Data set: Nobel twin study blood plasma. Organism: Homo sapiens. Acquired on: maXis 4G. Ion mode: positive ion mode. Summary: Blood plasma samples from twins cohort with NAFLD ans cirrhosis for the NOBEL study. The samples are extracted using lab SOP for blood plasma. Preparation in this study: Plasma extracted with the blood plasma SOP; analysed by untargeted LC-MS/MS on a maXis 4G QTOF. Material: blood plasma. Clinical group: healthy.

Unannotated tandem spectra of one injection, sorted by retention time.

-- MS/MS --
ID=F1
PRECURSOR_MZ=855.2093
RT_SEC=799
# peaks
* 855.205 | 28
* 852.586 | 7
* 852.512 | 11
* 851.503 | 16
* 836.604 | 14
* 834.612 | 14
* 671.510 | 12
* 371.100 | 12
* 359.031 | 9
* 357.065 | 9
* 355.064 | 8
* 305.979 | 15
* 184.074 | 100
* 146.982 | 30

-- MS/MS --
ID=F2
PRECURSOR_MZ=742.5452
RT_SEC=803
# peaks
* 740.555 | 8
* 740.505 | 13
* 739.503 | 12
* 703.473 | 4
* 603.525 | 5
* 602.524 | 21
* 601.521 | 71
* 599.506 | 10
* 306.277 | 6
* 185.079 | 6
* 184.073 | 100
* 164.007 | 11
* 120.965 | 6
* 81.071 | 7

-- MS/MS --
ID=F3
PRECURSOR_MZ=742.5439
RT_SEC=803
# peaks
* 740.567 | 7
* 739.513 | 8
* 603.521 | 9
* 602.532 | 12
* 601.521 | 48
* 599.507 | 5
* 306.284 | 4
* 185.075 | 6
* 184.073 | 100
* 164.009 | 6
* 124.998 | 5
* 121.100 | 5
* 120.966 | 10
* 81.070 | 5

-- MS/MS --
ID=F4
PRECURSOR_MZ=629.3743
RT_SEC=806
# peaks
* 629.373 | 100
* 627.552 | 4
* 627.457 | 4
* 627.304 | 4
* 626.401 | 10
* 593.452 | 3
* 497.412 | 2
* 336.227 | 2
* 300.063 | 3
* 293.217 | 2
* 225.040 | 2
* 190.907 | 3
* 129.068 | 2
* 123.042 | 3

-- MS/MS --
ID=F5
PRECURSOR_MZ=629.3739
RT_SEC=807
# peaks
* 629.372 | 100
* 627.549 | 6
* 627.507 | 3
* 627.419 | 4
* 627.241 | 2
* 626.383 | 11
* 371.104 | 3
* 329.153 | 3
* 297.278 | 3
* 264.278 | 3
* 257.115 | 2
* 184.074 | 2
* 137.062 | 3
* 83.059 | 2

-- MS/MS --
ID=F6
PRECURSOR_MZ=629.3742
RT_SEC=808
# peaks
* 629.377 | 100
* 627.531 | 8
* 627.383 | 3
* 627.253 | 3
* 626.529 | 8
* 626.392 | 15
* 612.306 | 3
* 611.527 | 3
* 581.270 | 3
* 305.070 | 3
* 179.074 | 3
* 126.931 | 3
* 124.089 | 3
* 123.085 | 3

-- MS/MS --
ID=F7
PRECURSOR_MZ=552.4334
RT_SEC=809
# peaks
* 552.432 | 100
* 550.628 | 38
* 550.577 | 29
* 537.000 | 50
* 527.989 | 41
* 487.817 | 26
* 461.360 | 54
* 460.369 | 33
* 246.812 | 23
* 213.167 | 35
* 144.093 | 24
* 137.095 | 29
* 135.118 | 32
* 117.958 | 27

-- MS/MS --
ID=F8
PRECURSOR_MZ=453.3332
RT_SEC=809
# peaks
* 453.339 | 100
* 451.438 | 11
* 451.295 | 12
* 451.216 | 18
* 450.295 | 16
* 422.730 | 12
* 421.212 | 14
* 267.159 | 13
* 205.045 | 12
* 193.008 | 13
* 188.042 | 41
* 187.035 | 64
* 171.972 | 11
* 123.042 | 17

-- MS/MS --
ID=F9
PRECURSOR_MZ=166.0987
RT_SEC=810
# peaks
* 166.099 | 73
* 149.074 | 6
* 139.086 | 13
* 137.093 | 5
* 125.081 | 20
* 124.087 | 100
* 122.031 | 3
* 120.079 | 7
* 119.938 | 6
* 107.056 | 13
* 83.103 | 6
* 83.054 | 5
* 81.887 | 7

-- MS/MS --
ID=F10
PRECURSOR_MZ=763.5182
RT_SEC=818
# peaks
* 761.572 | 5
* 760.588 | 8
* 759.566 | 5
* 626.527 | 4
* 625.518 | 18
* 623.499 | 3
* 385.281 | 6
* 187.084 | 4
* 185.076 | 15
* 184.074 | 100
* 125.001 | 4
* 102.072 | 4
* 101.071 | 77
* 86.098 | 3

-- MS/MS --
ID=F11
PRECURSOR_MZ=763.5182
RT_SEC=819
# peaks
* 761.596 | 3
* 761.569 | 3
* 760.579 | 9
* 759.658 | 3
* 759.565 | 2
* 626.532 | 3
* 625.516 | 15
* 385.270 | 3
* 185.076 | 8
* 184.074 | 100
* 146.981 | 5
* 124.999 | 4
* 101.071 | 49
* 86.096 | 4

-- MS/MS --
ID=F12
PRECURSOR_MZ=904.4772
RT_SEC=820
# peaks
* 904.475 | 86
* 902.464 | 13
* 900.749 | 6
* 833.583 | 9
* 307.990 | 7
* 306.984 | 40
* 305.980 | 100
* 303.990 | 8
* 296.188 | 7
* 283.994 | 7
* 246.907 | 8
* 184.073 | 29
* 146.981 | 9
* 104.108 | 11

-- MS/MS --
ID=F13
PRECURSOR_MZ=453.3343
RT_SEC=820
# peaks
* 453.333 | 100
* 451.256 | 10
* 450.242 | 9
* 435.809 | 9
* 409.381 | 9
* 406.177 | 9
* 346.138 | 12
* 253.104 | 10
* 251.137 | 12
* 223.096 | 10
* 220.140 | 10
* 205.047 | 13
* 187.035 | 67
* 123.045 | 9

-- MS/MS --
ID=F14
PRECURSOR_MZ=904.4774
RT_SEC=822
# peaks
* 904.478 | 45
* 902.475 | 15
* 900.581 | 8
* 778.516 | 7
* 635.472 | 8
* 390.137 | 6
* 307.981 | 8
* 306.978 | 12
* 305.982 | 100
* 284.999 | 7
* 204.899 | 6
* 184.074 | 29
* 146.982 | 6
* 104.107 | 26

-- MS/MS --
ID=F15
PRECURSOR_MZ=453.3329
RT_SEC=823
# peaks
* 453.335 | 100
* 451.316 | 15
* 451.168 | 13
* 450.299 | 11
* 406.276 | 12
* 387.203 | 9
* 301.135 | 10
* 206.049 | 11
* 193.069 | 9
* 188.038 | 13
* 187.036 | 72
* 183.092 | 10
* 183.057 | 10
* 119.962 | 13

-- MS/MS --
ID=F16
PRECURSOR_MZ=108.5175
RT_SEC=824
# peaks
* 97.012 | 100
* 93.044 | 88

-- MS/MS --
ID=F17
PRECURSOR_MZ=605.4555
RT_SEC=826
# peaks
* 605.456 | 100
* 603.569 | 26
* 603.537 | 24
* 603.482 | 15
* 603.419 | 18
* 603.353 | 15
* 436.407 | 13
* 317.125 | 13
* 307.109 | 14
* 238.113 | 15
* 237.110 | 34
* 194.122 | 14
* 193.118 | 61
* 138.101 | 10

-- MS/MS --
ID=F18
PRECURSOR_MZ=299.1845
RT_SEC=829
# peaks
* 299.182 | 100
* 297.239 | 5
* 271.100 | 7
* 264.294 | 10
* 255.292 | 5
* 254.162 | 7
* 254.138 | 6
* 245.084 | 6
* 231.091 | 6
* 217.943 | 8
* 183.113 | 7
* 176.091 | 5
* 117.960 | 6
* 97.064 | 8

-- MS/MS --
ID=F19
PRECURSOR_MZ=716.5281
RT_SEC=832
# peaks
* 716.530 | 21
* 713.993 | 9
* 713.651 | 14
* 713.591 | 15
* 578.527 | 10
* 576.506 | 31
* 575.500 | 77
* 245.229 | 10
* 203.143 | 10
* 185.077 | 18
* 184.072 | 100
* 137.134 | 13
* 123.120 | 14
* 81.072 | 11

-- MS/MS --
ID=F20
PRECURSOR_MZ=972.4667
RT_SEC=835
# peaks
* 968.718 | 18
* 829.563 | 20
* 828.545 | 30
* 807.576 | 18
* 806.577 | 46
* 805.551 | 54
* 804.550 | 80
* 622.486 | 18
* 621.489 | 52
* 305.978 | 16
* 267.000 | 16
* 184.073 | 100
* 146.981 | 63
* 86.097 | 39

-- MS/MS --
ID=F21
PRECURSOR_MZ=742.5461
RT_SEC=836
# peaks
* 740.567 | 4
* 740.491 | 3
* 739.531 | 3
* 603.525 | 3
* 602.528 | 11
* 601.522 | 31
* 502.323 | 3
* 371.175 | 3
* 339.281 | 3
* 313.264 | 3
* 203.177 | 3
* 185.075 | 7
* 184.073 | 100
* 120.968 | 3

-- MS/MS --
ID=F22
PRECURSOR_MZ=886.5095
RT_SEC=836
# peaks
* 886.512 | 100
* 882.482 | 14
* 828.549 | 56
* 770.487 | 18
* 769.488 | 17
* 646.488 | 25
* 645.485 | 85
* 281.057 | 14
* 239.098 | 19
* 207.015 | 14
* 184.074 | 33
* 149.042 | 14
* 146.982 | 34
* 124.999 | 14

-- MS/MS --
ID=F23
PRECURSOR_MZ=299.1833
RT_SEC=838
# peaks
* 299.187 | 100
* 297.103 | 4
* 296.307 | 3
* 283.207 | 3
* 275.954 | 3
* 252.054 | 6
* 251.962 | 4
* 243.043 | 4
* 237.109 | 3
* 234.976 | 5
* 227.905 | 5
* 130.070 | 6
* 106.085 | 6
* 80.941 | 3

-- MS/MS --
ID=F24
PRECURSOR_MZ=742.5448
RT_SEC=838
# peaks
* 740.708 | 3
* 740.588 | 4
* 740.545 | 7
* 602.523 | 11
* 601.519 | 37
* 203.183 | 3
* 185.076 | 10
* 184.074 | 100
* 164.005 | 3
* 149.131 | 3
* 137.134 | 5
* 124.999 | 7
* 120.966 | 3
* 86.097 | 7

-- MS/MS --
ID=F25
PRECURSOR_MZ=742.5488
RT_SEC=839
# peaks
* 740.550 | 4
* 740.518 | 5
* 603.534 | 7
* 602.520 | 15
* 601.525 | 31
* 185.080 | 13
* 184.073 | 100
* 183.862 | 4
* 146.982 | 7
* 135.119 | 5
* 124.998 | 7
* 107.087 | 5
* 95.086 | 5
* 86.095 | 5

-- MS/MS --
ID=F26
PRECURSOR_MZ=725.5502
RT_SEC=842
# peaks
* 725.558 | 14
* 685.440 | 4
* 583.510 | 2
* 543.498 | 2
* 542.505 | 7
* 484.279 | 2
* 364.260 | 2
* 362.275 | 5
* 361.273 | 6
* 185.080 | 4
* 184.074 | 100
* 124.999 | 6
* 86.096 | 4

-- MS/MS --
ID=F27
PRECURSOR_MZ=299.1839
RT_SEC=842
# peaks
* 299.185 | 100
* 297.300 | 4
* 297.144 | 6
* 261.058 | 8
* 245.154 | 5
* 243.124 | 5
* 216.101 | 3
* 215.126 | 7
* 170.029 | 5
* 155.016 | 7
* 142.990 | 5
* 100.071 | 7

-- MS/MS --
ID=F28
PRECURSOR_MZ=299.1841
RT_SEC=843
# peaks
* 299.185 | 100
* 297.306 | 8
* 279.912 | 6
* 273.116 | 6
* 255.134 | 6
* 253.178 | 6
* 215.170 | 8
* 208.186 | 4
* 132.076 | 8
* 117.962 | 7

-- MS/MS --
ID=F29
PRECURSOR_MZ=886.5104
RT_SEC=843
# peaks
* 886.504 | 100
* 883.804 | 11
* 872.690 | 14
* 829.551 | 33
* 828.548 | 72
* 770.555 | 13
* 769.481 | 25
* 646.505 | 26
* 645.483 | 55
* 623.509 | 13
* 502.319 | 16
* 445.119 | 13
* 184.073 | 36
* 146.981 | 35

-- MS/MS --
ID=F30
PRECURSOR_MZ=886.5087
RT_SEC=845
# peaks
* 886.502 | 90
* 883.768 | 17
* 830.561 | 19
* 829.562 | 34
* 828.557 | 88
* 804.552 | 16
* 771.482 | 20
* 770.472 | 24
* 769.460 | 42
* 646.488 | 47
* 645.482 | 100
* 623.503 | 28
* 305.976 | 19
* 146.980 | 25

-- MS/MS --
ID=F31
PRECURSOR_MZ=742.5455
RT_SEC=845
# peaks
* 740.532 | 9
* 703.473 | 4
* 603.518 | 3
* 602.529 | 5
* 601.518 | 17
* 479.335 | 4
* 478.349 | 3
* 373.182 | 3
* 185.079 | 3
* 184.074 | 100
* 166.065 | 5
* 146.982 | 3
* 124.996 | 6
* 86.097 | 7

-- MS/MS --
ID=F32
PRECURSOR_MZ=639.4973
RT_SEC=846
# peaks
* 639.499 | 100
* 637.651 | 20
* 637.504 | 18
* 636.405 | 15
* 624.586 | 15
* 593.587 | 14
* 535.360 | 17
* 438.230 | 16
* 409.211 | 17
* 334.163 | 17
* 283.259 | 22
* 214.993 | 17
* 200.898 | 15
* 173.009 | 15

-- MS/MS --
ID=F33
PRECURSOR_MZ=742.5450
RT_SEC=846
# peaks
* 740.553 | 4
* 739.583 | 5
* 685.433 | 3
* 602.525 | 5
* 601.521 | 25
* 478.322 | 4
* 373.196 | 4
* 310.324 | 3
* 237.220 | 2
* 185.077 | 5
* 184.073 | 100
* 120.966 | 3
* 95.080 | 3
* 86.095 | 2

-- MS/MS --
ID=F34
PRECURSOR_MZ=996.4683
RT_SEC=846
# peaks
* 832.572 | 18
* 830.543 | 8
* 829.551 | 30
* 828.552 | 100
* 770.490 | 7
* 769.486 | 17
* 646.492 | 20
* 645.484 | 58
* 624.493 | 7
* 623.520 | 12
* 478.333 | 9
* 305.980 | 8
* 184.069 | 7
* 146.982 | 38

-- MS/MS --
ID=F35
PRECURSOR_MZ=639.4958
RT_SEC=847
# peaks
* 639.495 | 100
* 637.511 | 9
* 637.394 | 11
* 598.997 | 13
* 435.255 | 10
* 430.371 | 9
* 297.122 | 26
* 282.135 | 11
* 179.027 | 10
* 166.982 | 9
* 137.058 | 11
* 115.967 | 15
* 101.072 | 18
* 89.059 | 11

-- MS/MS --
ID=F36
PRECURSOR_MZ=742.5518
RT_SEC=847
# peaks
* 740.567 | 6
* 739.618 | 5
* 739.544 | 3
* 602.526 | 6
* 601.516 | 12
* 373.207 | 3
* 355.184 | 3
* 239.243 | 3
* 185.078 | 10
* 184.073 | 100
* 146.981 | 4
* 135.116 | 3
* 124.999 | 7
* 97.100 | 3

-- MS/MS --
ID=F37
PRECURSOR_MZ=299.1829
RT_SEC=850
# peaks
* 299.184 | 100
* 297.210 | 5
* 297.159 | 7
* 297.131 | 5
* 256.261 | 5
* 248.087 | 6
* 236.276 | 5
* 228.892 | 7
* 215.089 | 4
* 164.077 | 7
* 137.060 | 6
* 109.066 | 7
* 81.068 | 4

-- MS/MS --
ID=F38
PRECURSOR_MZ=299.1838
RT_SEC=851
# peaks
* 299.183 | 100
* 275.935 | 13
* 255.285 | 9
* 253.181 | 8
* 253.001 | 11
* 228.750 | 12
* 219.106 | 8
* 202.866 | 13
* 194.866 | 9
* 188.072 | 15
* 181.078 | 11
* 137.094 | 11
* 132.068 | 11
* 121.953 | 9

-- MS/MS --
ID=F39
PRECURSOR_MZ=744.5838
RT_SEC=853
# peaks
* 744.584 | 23
* 742.578 | 11
* 741.561 | 6
* 741.525 | 6
* 602.516 | 10
* 601.518 | 19
* 559.518 | 4
* 430.399 | 3
* 279.265 | 3
* 189.171 | 3
* 184.073 | 100
* 145.098 | 3
* 136.087 | 3
* 125.000 | 4

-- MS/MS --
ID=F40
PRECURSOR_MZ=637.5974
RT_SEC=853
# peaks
* 634.673 | 6
* 537.534 | 22
* 490.594 | 5
* 316.303 | 5
* 282.282 | 27
* 281.292 | 8
* 281.051 | 7
* 223.101 | 7
* 177.165 | 7
* 123.052 | 5
* 115.962 | 10
* 104.108 | 5
* 101.070 | 100
* 101.030 | 6

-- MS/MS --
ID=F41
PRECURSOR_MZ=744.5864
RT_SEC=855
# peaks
* 744.591 | 16
* 742.552 | 13
* 741.625 | 4
* 741.536 | 7
* 602.512 | 5
* 601.515 | 14
* 577.528 | 2
* 203.181 | 4
* 185.068 | 4
* 184.073 | 100
* 119.085 | 3
* 109.101 | 2
* 102.061 | 2
* 86.096 | 3

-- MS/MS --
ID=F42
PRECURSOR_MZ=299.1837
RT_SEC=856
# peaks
* 299.184 | 100
* 297.128 | 7
* 282.287 | 10
* 281.132 | 9
* 279.225 | 7
* 257.117 | 9
* 253.175 | 7
* 240.979 | 7
* 207.134 | 10
* 201.104 | 10
* 183.099 | 10
* 173.071 | 8
* 123.054 | 9
* 82.941 | 7

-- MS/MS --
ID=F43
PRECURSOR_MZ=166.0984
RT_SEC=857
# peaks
* 166.101 | 100
* 150.091 | 5
* 148.074 | 10
* 147.927 | 2
* 147.093 | 4
* 141.067 | 9
* 126.076 | 8
* 125.079 | 17
* 124.088 | 78
* 119.960 | 8
* 116.951 | 5
* 109.041 | 5
* 107.058 | 7
* 95.031 | 6

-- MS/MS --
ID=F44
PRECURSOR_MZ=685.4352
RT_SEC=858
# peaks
* 685.434 | 100
* 683.616 | 2
* 683.528 | 1
* 683.388 | 2
* 682.256 | 1
* 489.484 | 1
* 457.751 | 1
* 282.278 | 1
* 215.137 | 1
* 207.093 | 1
* 190.093 | 1
* 185.129 | 1
* 184.077 | 1
* 166.093 | 1

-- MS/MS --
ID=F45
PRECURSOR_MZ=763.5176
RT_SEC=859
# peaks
* 761.591 | 7
* 760.586 | 12
* 759.567 | 3
* 186.076 | 2
* 185.078 | 5
* 184.073 | 63
* 125.000 | 5
* 102.074 | 8
* 101.071 | 100
* 98.071 | 3

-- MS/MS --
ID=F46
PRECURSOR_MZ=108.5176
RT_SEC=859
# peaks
* 108.519 | 100
* 97.007 | 36
* 81.936 | 23

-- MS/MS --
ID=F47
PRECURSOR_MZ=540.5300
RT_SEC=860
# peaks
* 538.539 | 12
* 538.353 | 15
* 537.534 | 40
* 537.345 | 39
* 537.251 | 12
* 311.293 | 25
* 299.305 | 21
* 284.296 | 9
* 283.277 | 27
* 282.279 | 100
* 281.298 | 22
* 256.264 | 22
* 254.247 | 11
* 85.027 | 25

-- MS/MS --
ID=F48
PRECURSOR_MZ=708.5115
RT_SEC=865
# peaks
* 708.511 | 68
* 664.458 | 51
* 663.456 | 100
* 607.388 | 34
* 552.330 | 16
* 551.334 | 58
* 496.272 | 19
* 495.266 | 74
* 439.204 | 50
* 384.145 | 12
* 383.140 | 39
* 327.079 | 25
* 185.080 | 12
* 184.074 | 57

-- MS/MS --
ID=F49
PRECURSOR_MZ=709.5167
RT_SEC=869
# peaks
* 709.514 | 25
* 706.601 | 17
* 664.462 | 34
* 663.454 | 79
* 608.396 | 20
* 607.385 | 35
* 552.340 | 13
* 551.331 | 51
* 496.273 | 24
* 495.264 | 54
* 439.203 | 57
* 327.075 | 28
* 184.076 | 100
* 125.001 | 16

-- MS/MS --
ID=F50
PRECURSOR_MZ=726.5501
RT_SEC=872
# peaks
* 726.556 | 9
* 686.436 | 7
* 685.434 | 16
* 666.487 | 3
* 585.521 | 6
* 543.491 | 4
* 542.489 | 11
* 361.276 | 6
* 337.274 | 7
* 185.077 | 4
* 184.074 | 100
* 146.981 | 3
* 124.999 | 5
* 86.097 | 3

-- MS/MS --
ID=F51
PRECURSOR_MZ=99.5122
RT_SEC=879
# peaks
* 98.007 | 20
* 97.009 | 100
* 89.001 | 11
* 88.004 | 86
* 83.997 | 9
* 79.997 | 4
* 78.999 | 19

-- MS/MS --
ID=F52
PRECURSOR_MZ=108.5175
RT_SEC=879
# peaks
* 106.016 | 47
* 98.014 | 22
* 97.949 | 9
* 97.008 | 91
* 93.956 | 22
* 89.005 | 10
* 88.004 | 100
* 87.961 | 4
* 80.941 | 10
* 78.998 | 14

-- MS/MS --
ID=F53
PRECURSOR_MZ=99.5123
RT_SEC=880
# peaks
* 98.007 | 22
* 97.009 | 100
* 93.001 | 3
* 89.002 | 10
* 88.004 | 76
* 84.994 | 3
* 79.998 | 7
* 78.999 | 21

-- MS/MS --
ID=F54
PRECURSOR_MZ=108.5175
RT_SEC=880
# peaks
* 106.015 | 51
* 101.948 | 8
* 100.957 | 8
* 100.012 | 11
* 98.014 | 100
* 97.992 | 13
* 97.009 | 90
* 96.013 | 19
* 89.004 | 32
* 88.005 | 65
* 87.004 | 43
* 83.931 | 11
* 78.999 | 28
* 77.996 | 4

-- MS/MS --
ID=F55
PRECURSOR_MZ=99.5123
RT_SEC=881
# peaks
* 98.006 | 19
* 97.010 | 100
* 89.001 | 13
* 88.004 | 64
* 79.997 | 5
* 78.999 | 16

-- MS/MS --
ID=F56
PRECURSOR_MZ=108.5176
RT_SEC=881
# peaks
* 106.013 | 66
* 105.041 | 44
* 98.957 | 18
* 98.010 | 100
* 97.034 | 26
* 97.008 | 14
* 96.008 | 69
* 89.001 | 16
* 88.003 | 51
* 87.005 | 97

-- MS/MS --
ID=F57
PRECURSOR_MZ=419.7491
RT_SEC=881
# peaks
* 368.201 | 28
* 367.194 | 87
* 363.168 | 24
* 362.166 | 21
* 361.165 | 49
* 359.166 | 21
* 358.169 | 30
* 339.217 | 16
* 207.060 | 16
* 189.004 | 18
* 184.072 | 100
* 163.014 | 32
* 124.999 | 32
* 86.097 | 53

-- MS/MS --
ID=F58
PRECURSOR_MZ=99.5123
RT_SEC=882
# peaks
* 98.007 | 20
* 97.030 | 9
* 97.010 | 100
* 96.010 | 8
* 89.002 | 9
* 88.023 | 11
* 88.004 | 63
* 87.005 | 22
* 83.998 | 11
* 79.997 | 5
* 78.999 | 20
* 78.984 | 3
* 77.998 | 4
* 76.015 | 3

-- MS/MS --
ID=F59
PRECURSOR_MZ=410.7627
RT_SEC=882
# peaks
* 410.763 | 38
* 362.210 | 13
* 361.204 | 40
* 345.211 | 9
* 344.200 | 18
* 343.194 | 100
* 337.206 | 12
* 331.212 | 7
* 319.194 | 8
* 184.075 | 8
* 181.025 | 7
* 163.016 | 9
* 124.999 | 13
* 86.096 | 17

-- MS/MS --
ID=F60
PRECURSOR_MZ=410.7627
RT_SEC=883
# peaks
* 410.761 | 37
* 371.266 | 7
* 362.206 | 12
* 361.207 | 38
* 347.188 | 5
* 345.210 | 6
* 344.197 | 21
* 343.195 | 100
* 337.207 | 7
* 313.207 | 3
* 181.026 | 3
* 163.014 | 5
* 125.001 | 4
* 86.097 | 8
